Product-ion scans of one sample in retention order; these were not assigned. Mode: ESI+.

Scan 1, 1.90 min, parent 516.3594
mz[104.110]=5 / mz[327.289]=8 / mz[333.300]=3 / mz[413.275]=2 / mz[457.291]=38 / mz[457.328]=4 / mz[516.365]=100

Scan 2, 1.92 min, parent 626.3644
mz[188.084]=7 / mz[441.328]=8 / mz[542.320]=100 / mz[554.319]=9 / mz[566.274]=9 / mz[572.344]=5 / mz[581.149]=6 / mz[590.327]=8 / mz[590.344]=24 / mz[626.370]=67

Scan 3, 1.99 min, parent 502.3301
mz[161.966]=17 / mz[339.275]=6 / mz[339.294]=9 / mz[441.216]=92 / mz[443.247]=85 / mz[459.232]=49 / mz[459.257]=75 / mz[502.334]=100

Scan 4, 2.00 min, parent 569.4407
mz[184.073]=11 / mz[493.345]=7 / mz[510.356]=12 / mz[511.358]=100

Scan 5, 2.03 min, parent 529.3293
mz[104.107]=8 / mz[240.101]=3 / mz[327.289]=3 / mz[433.199]=3 / mz[469.268]=4 / mz[470.275]=16 / mz[492.281]=5 / mz[492.344]=12 / mz[499.799]=4 / mz[529.332]=100

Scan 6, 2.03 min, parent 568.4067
mz[184.073]=13 / mz[492.345]=7 / mz[510.356]=100 / mz[568.409]=14

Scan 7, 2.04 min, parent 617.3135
mz[473.271]=44 / mz[532.336]=100 / mz[617.317]=94

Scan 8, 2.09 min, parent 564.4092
mz[441.208]=9 / mz[443.213]=14 / mz[465.316]=9 / mz[502.260]=12 / mz[504.265]=18 / mz[506.360]=100 / mz[564.412]=14

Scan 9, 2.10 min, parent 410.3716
mz[59.059]=5 / mz[59.066]=24 / mz[88.115]=5 / mz[132.143]=3 / mz[149.027]=6 / mz[266.152]=6 / mz[368.180]=2 / mz[410.374]=100

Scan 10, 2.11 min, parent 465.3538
mz[292.302]=21 / mz[293.304]=100 / mz[310.309]=10 / mz[311.314]=73 / mz[390.280]=5 / mz[391.283]=18 / mz[447.306]=75

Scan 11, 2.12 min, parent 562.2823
mz[161.962]=7 / mz[441.205]=82 / mz[459.229]=9 / mz[502.262]=100 / mz[562.282]=35

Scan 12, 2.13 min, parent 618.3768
mz[88.114]=15 / mz[104.109]=3 / mz[459.213]=3 / mz[474.273]=8 / mz[531.289]=3 / mz[533.340]=25 / mz[558.219]=2 / mz[558.447]=17 / mz[576.483]=2 / mz[618.375]=100

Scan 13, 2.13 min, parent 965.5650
mz[459.217]=3 / mz[564.210]=3 / mz[649.401]=11 / mz[843.455]=3 / mz[845.622]=37 / mz[861.477]=3 / mz[904.513]=21 / mz[905.639]=5 / mz[922.531]=5 / mz[965.566]=100

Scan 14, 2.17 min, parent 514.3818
mz[72.082]=20 / mz[104.103]=3 / mz[411.283]=5 / mz[425.242]=48 / mz[425.281]=2 / mz[453.183]=6 / mz[454.184]=22 / mz[454.214]=4 / mz[455.307]=38 / mz[514.382]=100

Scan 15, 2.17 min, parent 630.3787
mz[100.113]=5 / mz[119.087]=5 / mz[263.129]=3 / mz[332.109]=4 / mz[502.259]=18 / mz[502.765]=4 / mz[531.274]=15 / mz[570.230]=6 / mz[589.392]=4 / mz[630.382]=100

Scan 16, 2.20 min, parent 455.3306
mz[212.240]=23 / mz[223.091]=21 / mz[295.195]=100 / mz[296.196]=43 / mz[297.206]=12 / mz[395.166]=7 / mz[395.271]=14 / mz[413.263]=7 / mz[414.269]=14 / mz[414.291]=7

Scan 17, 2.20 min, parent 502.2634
mz[161.965]=8 / mz[385.170]=6 / mz[399.257]=9 / mz[441.214]=100 / mz[443.247]=10 / mz[443.275]=9 / mz[443.287]=11 / mz[459.207]=9 / mz[459.238]=24 / mz[459.273]=5

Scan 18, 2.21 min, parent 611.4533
mz[295.195]=98 / mz[355.212]=4 / mz[483.289]=6 / mz[551.435]=100 / mz[611.460]=11

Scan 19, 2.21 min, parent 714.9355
mz[292.295]=13 / mz[310.309]=12 / mz[441.203]=17 / mz[459.201]=18 / mz[459.225]=20 / mz[464.318]=100 / mz[465.324]=10 / mz[594.419]=19 / mz[655.418]=67 / mz[714.937]=60

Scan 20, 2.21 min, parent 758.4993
mz[441.209]=58 / mz[502.259]=100 / mz[758.496]=78

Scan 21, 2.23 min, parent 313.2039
mz[91.056]=18 / mz[149.025]=24 / mz[205.083]=10 / mz[295.194]=100

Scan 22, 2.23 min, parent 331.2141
mz[91.055]=24 / mz[98.984]=92 / mz[149.022]=79 / mz[150.027]=30 / mz[176.992]=39 / mz[205.093]=24 / mz[206.092]=38 / mz[253.002]=50 / mz[314.148]=97 / mz[331.210]=100

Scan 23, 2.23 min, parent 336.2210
mz[149.019]=6 / mz[295.195]=100 / mz[313.205]=4

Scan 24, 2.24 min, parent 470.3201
mz[161.033]=8 / mz[301.220]=11 / mz[344.236]=17 / mz[347.317]=8 / mz[369.219]=6 / mz[395.401]=5 / mz[409.272]=23 / mz[410.154]=18 / mz[427.280]=56 / mz[470.316]=100

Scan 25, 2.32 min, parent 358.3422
mz[59.063]=11 / mz[88.113]=5 / mz[152.063]=5 / mz[256.964]=28 / mz[341.093]=100 / mz[358.344]=9

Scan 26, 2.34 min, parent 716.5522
mz[133.089]=1 / mz[177.109]=1 / mz[285.274]=2 / mz[531.397]=1 / mz[546.343]=4 / mz[546.364]=3 / mz[601.526]=2 / mz[656.436]=1 / mz[699.522]=12 / mz[716.550]=100

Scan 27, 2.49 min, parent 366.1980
mz[88.114]=43 / mz[182.907]=4 / mz[201.045]=6 / mz[223.117]=6 / mz[262.013]=5 / mz[279.094]=100 / mz[306.181]=6 / mz[306.244]=4 / mz[366.199]=38

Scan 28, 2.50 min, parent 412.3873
mz[59.063]=14 / mz[83.088]=11 / mz[88.114]=31 / mz[100.114]=66 / mz[311.163]=8 / mz[325.296]=13 / mz[353.211]=8 / mz[371.224]=10 / mz[376.321]=22 / mz[412.392]=100

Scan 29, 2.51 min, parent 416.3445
mz[59.064]=13 / mz[88.114]=100 / mz[123.117]=7 / mz[248.149]=8 / mz[297.273]=13 / mz[356.174]=7 / mz[399.240]=19 / mz[399.257]=18 / mz[399.347]=25 / mz[414.814]=8

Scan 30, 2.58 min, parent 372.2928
mz[88.112]=5 / mz[102.133]=5 / mz[268.295]=8 / mz[283.265]=17 / mz[326.292]=6 / mz[354.271]=4 / mz[355.106]=42 / mz[355.132]=9 / mz[355.263]=4 / mz[372.293]=100

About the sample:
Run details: run type: pooled QC
Title: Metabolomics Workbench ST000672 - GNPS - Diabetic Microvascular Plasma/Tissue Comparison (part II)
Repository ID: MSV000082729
